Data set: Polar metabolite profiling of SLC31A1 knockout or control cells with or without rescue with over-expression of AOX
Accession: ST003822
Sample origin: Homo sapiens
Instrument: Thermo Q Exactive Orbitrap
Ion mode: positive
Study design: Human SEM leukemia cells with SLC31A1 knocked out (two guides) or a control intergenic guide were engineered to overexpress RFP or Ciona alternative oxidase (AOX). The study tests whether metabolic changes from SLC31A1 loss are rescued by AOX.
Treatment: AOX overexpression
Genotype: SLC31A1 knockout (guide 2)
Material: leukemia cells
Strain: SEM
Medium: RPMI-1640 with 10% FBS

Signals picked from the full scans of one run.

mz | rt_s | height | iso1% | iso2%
260.103 | 187 | 9.5e4 | - | -
196.108 | 189 | 2.7e5 | - | -
294.108 | 189 | 2.4e5 | - | -
905.889 | 189 | 2.0e5 | 52 | 53
523.955 | 189 | 1.7e5 | - | -
84.044 | 189 | 1.2e5 | - | -
365.090 | 189 | 8.4e4 | - | -
87.623 | 189 | 7.9e4 | - | -
358.367 | 189 | 7.6e4 | - | -
478.090 | 189 | 7.0e4 | - | -
380.166 | 189 | 6.5e4 | - | -
126.055 | 190 | 2.7e5 | - | -
288.119 | 190 | 2.3e5 | - | -
245.065 | 190 | 1.7e5 | - | -
200.092 | 190 | 1.5e5 | - | -
158.081 | 190 | 1.5e5 | - | -
877.911 | 190 | 1.3e5 | - | -
548.011 | 190 | 1.0e5 | - | -
487.003 | 190 | 9.7e4 | - | -
108.044 | 190 | 8.8e4 | - | -
900.853 | 190 | 7.9e4 | - | -
311.087 | 190 | 7.9e4 | - | -
172.116 | 190 | 7.6e4 | - | -
156.065 | 192 | 3.6e5 | - | -
185.160 | 192 | 1.7e5 | - | -
311.073 | 192 | 1.5e5 | - | -
84.508 | 192 | 1.2e5 | - | -
336.109 | 192 | 8.4e4 | - | -
299.123 | 192 | 7.4e4 | - | -
202.107 | 192 | 6.9e4 | - | -
166.041 | 193 | 4.1e5 | - | -
153.066 | 193 | 3.1e5 | - | -
338.097 | 193 | 2.1e5 | - | -
185.081 | 193 | 2.0e5 | - | -
279.058 | 193 | 1.9e5 | - | -
185.078 | 193 | 1.5e5 | - | -
112.039 | 193 | 1.4e5 | - | -
122.060 | 193 | 1.2e5 | - | -
775.596 | 193 | 1.1e5 | - | -
174.103 | 193 | 1.1e5 | - | -
